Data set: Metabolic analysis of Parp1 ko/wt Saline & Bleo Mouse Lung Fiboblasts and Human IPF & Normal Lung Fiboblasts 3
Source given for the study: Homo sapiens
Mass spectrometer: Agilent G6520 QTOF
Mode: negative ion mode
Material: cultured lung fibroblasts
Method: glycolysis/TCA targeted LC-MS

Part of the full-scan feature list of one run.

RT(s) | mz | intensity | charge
753 | 262.935 | 6.4e2 | -
754 | 94.925 | 1.3e3 | -
754 | 131.082 | 1.2e3 | -
754 | 180.922 | 7.0e2 | -
755 | 121.032 | 9.7e2 | -
755 | 227.201 | 8.9e2 | -
755 | 238.888 | 6.8e2 | -
755 | 180.927 | 6.5e2 | -
756 | 280.974 | 8.9e2 | -
756 | 255.105 | 8.6e2 | -
757 | 362.977 | 7.5e2 | -
757 | 174.104 | 6.2e2 | -
758 | 1005.975 | 8.1e2 | -
759 | 337.233 | 5.7e2 | -
760 | 218.005 | 6.2e2 | -
761 | 299.007 | 8.8e2 | -
761 | 177.035 | 8.0e2 | -
761 | 258.982 | 6.4e2 | -
762 | 362.977 | 9.5e2 | -
762 | 258.848 | 8.0e2 | -
762 | 199.169 | 7.7e2 | -
762 | 296.926 | 6.5e2 | -
762 | 279.230 | 5.9e2 | -
763 | 143.106 | 1.1e3 | -
763 | 320.971 | 9.2e2 | -
763 | 257.046 | 7.1e2 | -
764 | 253.011 | 8.5e2 | -
764 | 402.974 | 6.7e2 | -
764 | 197.062 | 6.4e2 | -
765 | 231.063 | 7.1e2 | -
766 | 322.967 | 6.5e2 | -
767 | 989.016 | 1.2e3 | -
767 | 1005.969 | 9.7e2 | -
767 | 280.976 | 9.7e2 | -
767 | 143.021 | 9.5e2 | -
767 | 127.001 | 7.5e2 | -
767 | 909.053 | 7.2e2 | -
768 | 469.023 | 1.5e3 | -
768 | 785.977 | 1.3e3 | -
768 | 171.137 | 1.3e3 | -
768 | 263.013 | 1.3e3 | -
768 | 978.980 | 1.2e3 | -
768 | 320.968 | 1.1e3 | -
768 | 1090.032 | 9.9e2 | -
768 | 1063.020 | 9.6e2 | -
768 | 201.038 | 9.4e2 | -
768 | 197.057 | 9.1e2 | -
768 | 693.976 | 8.3e2 | -
768 | 882.028 | 8.1e2 | -
768 | 603.963 | 7.2e2 | -
768 | 1080.017 | 7.2e2 | -
768 | 877.006 | 7.1e2 | -
768 | 709.940 | 7.0e2 | -
768 | 909.993 | 6.9e2 | -
768 | 983.269 | 6.0e2 | -
769 | 285.099 | 1.3e3 | -
770 | 328.983 | 1.1e3 | -
770 | 231.060 | 8.7e2 | -
770 | 386.940 | 8.1e2 | -
771 | 984.000 | 1.7e3 | -
771 | 1176.234 | 1.5e3 | -
771 | 551.026 | 1.1e3 | -
771 | 427.011 | 1.0e3 | -
771 | 1092.136 | 9.0e2 | -
771 | 693.971 | 8.0e2 | -
771 | 889.013 | 6.8e2 | -
771 | 1046.002 | 6.5e2 | -
771 | 262.934 | 5.7e2 | -
772 | 362.900 | 6.3e2 | -
773 | 299.007 | 8.3e2 | -
774 | 256.850 | 1.0e3 | -
774 | 253.216 | 8.1e2 | -
775 | 222.936 | 1.3e3 | -
775 | 1008.001 | 6.5e2 | -
777 | 127.002 | 7.1e2 | -
777 | 444.975 | 7.1e2 | -
777 | 469.016 | 7.1e2 | -
778 | 1080.006 | 8.1e2 | -
778 | 208.070 | 6.8e2 | -
778 | 180.928 | 6.2e2 | -
778 | 113.022 | 5.7e2 | -
779 | 171.136 | 1.3e3 | -
779 | 707.998 | 6.3e2 | -
780 | 299.003 | 1.0e3 | -
780 | 208.934 | 8.4e2 | -
780 | 143.022 | 7.8e2 | -
781 | 280.898 | 6.0e2 | -
782 | 227.203 | 8.2e2 | -
783 | 254.959 | 7.0e2 | -
783 | 200.887 | 6.8e2 | -
784 | 241.217 | 1.1e3 | -
784 | 176.043 | 8.6e2 | -
784 | 253.215 | 6.4e2 | -
785 | 270.797 | 6.8e2 | -
786 | 984.012 | 1.7e3 | -
786 | 728.992 | 9.4e2 | -
786 | 179.052 | 6.5e2 | -
787 | 469.027 | 1.5e3 | -
787 | 174.991 | 7.3e2 | -
788 | 176.046 | 7.1e2 | -
788 | 262.932 | 5.8e2 | -
789 | 152.882 | 9.6e2 | -
790 | 215.032 | 1.1e3 | -
790 | 99.005 | 6.1e2 | -
792 | 254.962 | 6.7e2 | -
793 | 200.890 | 7.2e2 | -
794 | 127.001 | 7.1e2 | -
796 | 171.137 | 9.2e2 | -
796 | 328.984 | 8.5e2 | -
796 | 1008.000 | 6.3e2 | -
797 | 134.898 | 8.5e2 | -
798 | 387.021 | 9.6e2 | -
799 | 141.124 | 1.1e3 | -
800 | 208.930 | 6.8e2 | -
801 | 193.051 | 1.2e3 | -
801 | 258.847 | 1.1e3 | -
801 | 94.981 | 6.9e2 | -
801 | 235.178 | 6.9e2 | -
802 | 882.017 | 9.0e2 | -
802 | 796.021 | 7.3e2 | -
802 | 1043.041 | 6.0e2 | -
802 | 1046.007 | 5.8e2 | -
803 | 274.126 | 1.0e3 | -
804 | 227.200 | 8.4e2 | -
804 | 180.927 | 5.7e2 | -
805 | 198.891 | 1.4e3 | -
805 | 174.989 | 7.1e2 | -
806 | 151.029 | 1.1e3 | -
807 | 982.412 | 6.0e2 | -
808 | 215.030 | 6.5e2 | -
808 | 188.938 | 6.3e2 | -
809 | 127.001 | 5.8e2 | -
811 | 254.957 | 6.7e2 | -
812 | 200.886 | 7.0e2 | -
812 | 246.898 | 5.8e2 | -
813 | 215.032 | 8.8e2 | -
813 | 174.991 | 7.3e2 | -
813 | 328.982 | 6.3e2 | -
814 | 280.974 | 5.8e2 | -
815 | 284.266 | 1.2e3 | -
815 | 181.007 | 1.2e3 | -
815 | 150.885 | 7.4e2 | -
815 | 131.082 | 6.7e2 | -
816 | 978.979 | 7.0e2 | -
816 | 253.215 | 6.5e2 | -
817 | 176.045 | 1.1e3 | -
817 | 286.913 | 1.0e3 | -
817 | 299.004 | 8.8e2 | -
818 | 198.964 | 6.6e2 | -
819 | 227.198 | 6.3e2 | -
819 | 138.019 | 5.8e2 | -
820 | 258.849 | 5.9e2 | -
822 | 121.031 | 8.9e2 | -
822 | 325.017 | 6.9e2 | -
824 | 286.909 | 9.5e2 | -
824 | 198.967 | 5.9e2 | -
825 | 984.015 | 1.3e3 | -
825 | 192.958 | 6.0e2 | -
826 | 254.960 | 6.2e2 | -
827 | 281.247 | 1.1e3 | -
827 | 235.178 | 5.8e2 | -
828 | 173.105 | 1.2e3 | -
828 | 298.999 | 9.7e2 | -
829 | 134.895 | 1.3e3 | -
829 | 983.998 | 1.1e3 | 1
830 | 998.004 | 1.7e3 | -
830 | 227.099 | 8.8e2 | -
831 | 223.019 | 1.7e3 | -
831 | 176.042 | 6.8e2 | -
831 | 230.912 | 6.5e2 | -
832 | 261.055 | 1.1e3 | -
833 | 193.044 | 1.0e3 | -
835 | 241.010 | 1.8e3 | -
835 | 227.200 | 8.1e2 | -
836 | 171.101 | 7.6e2 | -
838 | 298.997 | 8.8e2 | -
838 | 203.056 | 7.7e2 | -
838 | 136.892 | 6.4e2 | -
839 | 283.063 | 6.3e2 | -
840 | 288.910 | 9.2e2 | -
840 | 487.285 | 5.9e2 | -
842 | 176.045 | 8.7e2 | -
842 | 325.017 | 8.0e2 | -
842 | 246.980 | 6.0e2 | -
843 | 145.060 | 1.0e3 | -
844 | 124.008 | 6.0e2 | -
845 | 142.021 | 1.5e3 | -
845 | 274.051 | 5.8e2 | -
847 | 984.007 | 1.2e3 | -
847 | 856.975 | 7.1e2 | -
848 | 249.034 | 1.7e3 | -
849 | 121.035 | 8.0e2 | -
850 | 256.847 | 6.2e2 | -
850 | 1007.992 | 6.1e2 | -
850 | 234.924 | 5.9e2 | -
852 | 227.201 | 9.3e2 | -
853 | 203.056 | 6.5e2 | -
854 | 150.886 | 7.8e2 | -
854 | 195.811 | 6.6e2 | -
854 | 129.090 | 6.6e2 | -
856 | 111.019 | 1.2e3 | -
856 | 199.169 | 6.2e2 | -
856 | 254.957 | 5.9e2 | -
857 | 288.055 | 7.9e2 | -
858 | 292.889 | 6.7e2 | -
859 | 210.929 | 1.2e3 | -
859 | 157.124 | 1.1e3 | -
861 | 192.957 | 6.0e2 | -
863 | 581.960 | 8.0e2 | -
868 | 288.907 | 1.1e3 | -
868 | 274.052 | 6.4e2 | -
869 | 241.217 | 1.0e3 | -
869 | 121.031 | 9.6e2 | -
869 | 709.942 | 6.6e2 | -
870 | 325.015 | 1.1e3 | -
870 | 116.074 | 6.2e2 | -
871 | 1176.233 | 1.7e3 | 1
871 | 167.021 | 1.7e3 | -
871 | 305.023 | 1.5e3 | -
871 | 940.004 | 1.2e3 | -
871 | 210.931 | 1.1e3 | -
871 | 978.971 | 9.4e2 | -
871 | 1080.008 | 8.5e2 | 1
871 | 877.004 | 7.2e2 | -
871 | 1090.029 | 6.3e2 | -
871 | 969.002 | 5.9e2 | -
871 | 909.048 | 5.8e2 | -
872 | 171.136 | 1.1e3 | -
872 | 856.978 | 1.1e3 | -
872 | 469.024 | 1.0e3 | -
872 | 115.076 | 9.5e2 | -
872 | 1063.020 | 9.0e2 | -
872 | 1005.969 | 9.0e2 | -
872 | 978.980 | 8.9e2 | -
872 | 551.028 | 8.2e2 | -
872 | 253.216 | 7.6e2 | -
872 | 1092.136 | 6.5e2 | -
872 | 208.070 | 6.4e2 | -
872 | 693.977 | 6.3e2 | -
872 | 124.008 | 6.1e2 | -
872 | 715.032 | 6.0e2 | -
872 | 603.957 | 5.8e2 | -
873 | 305.019 | 1.7e3 | -
873 | 785.973 | 1.0e3 | -
873 | 1010.020 | 9.6e2 | -
873 | 989.014 | 9.4e2 | -
873 | 227.203 | 8.7e2 | -
873 | 427.015 | 7.4e2 | -
873 | 1046.011 | 7.1e2 | -
873 | 796.023 | 6.0e2 | -
874 | 215.033 | 6.3e2 | -
875 | 211.971 | 1.3e3 | -
875 | 755.983 | 1.1e3 | -
875 | 88.040 | 7.9e2 | -
875 | 882.024 | 7.9e2 | -
875 | 487.283 | 6.4e2 | -
875 | 136.934 | 6.3e2 | -
876 | 470.253 | 6.0e2 | -
877 | 211.968 | 9.6e2 | -
878 | 116.071 | 8.1e2 | -
879 | 387.023 | 1.3e3 | -
879 | 115.003 | 1.2e3 | -
879 | 248.044 | 8.0e2 | -
879 | 191.985 | 7.9e2 | -
880 | 283.942 | 5.7e2 | -
881 | 345.024 | 9.8e2 | -
882 | 323.045 | 1.2e3 | -
884 | 227.983 | 1.6e3 | -
884 | 417.005 | 8.9e2 | -
884 | 208.019 | 8.3e2 | -
884 | 129.089 | 6.4e2 | -
885 | 219.976 | 7.0e2 | -
887 | 663.101 | 1.6e3 | 1
887 | 576.029 | 9.0e2 | -
887 | 250.031 | 8.8e2 | -
887 | 721.059 | 8.7e2 | -
888 | 722.055 | 1.1e3 | -
888 | 211.001 | 8.7e2 | -
888 | 227.202 | 7.8e2 | -
888 | 193.055 | 7.5e2 | -
889 | 853.116 | 1.5e3 | -
889 | 184.001 | 1.0e3 | -
889 | 299.007 | 6.3e2 | -
890 | 375.018 | 1.3e3 | -
891 | 528.079 | 1.0e3 | -
891 | 542.056 | 6.9e2 | -
892 | 831.132 | 1.7e3 | 1
892 | 854.113 | 6.3e2 | -
893 | 353.032 | 1.9e3 | -
893 | 228.047 | 1.7e3 | -
893 | 562.032 | 7.4e2 | -
895 | 129.090 | 6.8e2 | -
896 | 984.016 | 9.9e2 | -
896 | 134.896 | 8.1e2 | -
897 | 205.006 | 9.6e2 | -
897 | 219.977 | 7.2e2 | -
899 | 174.992 | 7.0e2 | -
901 | 957.499 | 5.9e2 | -
901 | 283.943 | 5.9e2 | -
904 | 232.923 | 1.7e3 | -
904 | 195.047 | 5.9e2 | -
905 | 145.094 | 1.4e3 | -
905 | 160.060 | 1.3e3 | -
905 | 116.968 | 1.1e3 | -
905 | 174.989 | 5.9e2 | -
907 | 958.513 | 1.1e3 | -
907 | 581.955 | 8.9e2 | -
908 | 909.053 | 6.1e2 | -
909 | 253.218 | 6.7e2 | -
910 | 193.051 | 8.3e2 | -
910 | 1046.001 | 6.3e2 | -
912 | 145.097 | 1.4e3 | -
912 | 904.967 | 1.3e3 | -
912 | 339.032 | 6.6e2 | -
912 | 142.021 | 6.2e2 | -
913 | 227.197 | 7.5e2 | -
913 | 259.130 | 7.4e2 | -
914 | 487.286 | 9.6e2 | -
915 | 176.044 | 8.2e2 | -
915 | 233.921 | 6.9e2 | -
917 | 243.081 | 6.3e2 | -
918 | 169.044 | 8.4e2 | -
919 | 299.004 | 7.0e2 | -
920 | 1007.990 | 5.8e2 | -
921 | 220.032 | 1.1e3 | -
922 | 122.984 | 7.9e2 | -
922 | 278.042 | 5.8e2 | -
923 | 284.265 | 1.2e3 | -
923 | 983.996 | 1.0e3 | -
923 | 145.060 | 8.4e2 | -
924 | 182.058 | 1.1e3 | -
924 | 121.030 | 6.8e2 | -
925 | 174.955 | 7.6e2 | -
925 | 174.987 | 6.8e2 | -
926 | 116.972 | 9.4e2 | -
926 | 78.959 | 8.5e2 | -
926 | 92.927 | 7.6e2 | -
926 | 206.003 | 6.2e2 | -
928 | 470.253 | 9.1e2 | -
929 | 96.969 | 1.2e3 | -
929 | 227.200 | 6.9e2 | -
930 | 274.053 | 8.3e2 | -
930 | 223.022 | 7.3e2 | -
931 | 284.268 | 1.1e3 | -
931 | 145.094 | 7.5e2 | -
931 | 160.839 | 5.9e2 | -
932 | 982.419 | 6.9e2 | -
932 | 981.793 | 5.9e2 | -
933 | 1063.013 | 6.1e2 | -
934 | 116.969 | 1.1e3 | -
935 | 209.933 | 8.0e2 | -
935 | 193.054 | 6.6e2 | -
936 | 285.099 | 8.4e2 | -
936 | 223.019 | 7.1e2 | -
937 | 256.236 | 1.8e3 | -
937 | 274.054 | 1.0e3 | -
937 | 174.953 | 9.1e2 | -
938 | 339.031 | 8.8e2 | -
938 | 96.971 | 7.6e2 | -
938 | 299.001 | 6.4e2 | -
939 | 978.979 | 1.8e3 | -
939 | 305.023 | 1.5e3 | -
939 | 487.285 | 1.1e3 | -
939 | 345.013 | 1.0e3 | -
939 | 1063.024 | 9.8e2 | -
939 | 241.216 | 9.0e2 | -
939 | 227.202 | 9.0e2 | -
939 | 248.043 | 8.6e2 | -
939 | 693.968 | 8.4e2 | -
939 | 245.113 | 6.8e2 | -
939 | 709.936 | 6.5e2 | -
939 | 1046.010 | 6.5e2 | -
940 | 233.924 | 7.2e2 | -
941 | 245.116 | 7.3e2 | -
941 | 489.278 | 5.9e2 | -
942 | 470.258 | 8.0e2 | -
942 | 489.287 | 5.9e2 | -
943 | 197.807 | 9.4e2 | -
943 | 204.006 | 8.7e2 | -
943 | 345.088 | 6.8e2 | -
944 | 285.094 | 6.7e2 | -
945 | 258.921 | 7.7e2 | -
945 | 245.112 | 7.2e2 | -
945 | 116.069 | 6.2e2 | -
947 | 162.838 | 5.9e2 | -
948 | 241.215 | 7.5e2 | -
948 | 903.951 | 6.9e2 | -
949 | 130.087 | 9.1e2 | -
949 | 176.045 | 6.5e2 | -
949 | 152.935 | 6.0e2 | -
949 | 268.899 | 5.8e2 | -
950 | 299.006 | 6.5e2 | -
951 | 261.055 | 1.5e3 | -
952 | 274.051 | 8.4e2 | -
952 | 147.048 | 6.1e2 | -
953 | 161.991 | 6.0e2 | -
954 | 343.089 | 1.8e3 | -
954 | 303.011 | 1.7e3 | -
955 | 281.032 | 1.6e3 | -
955 | 310.101 | 1.1e3 | -
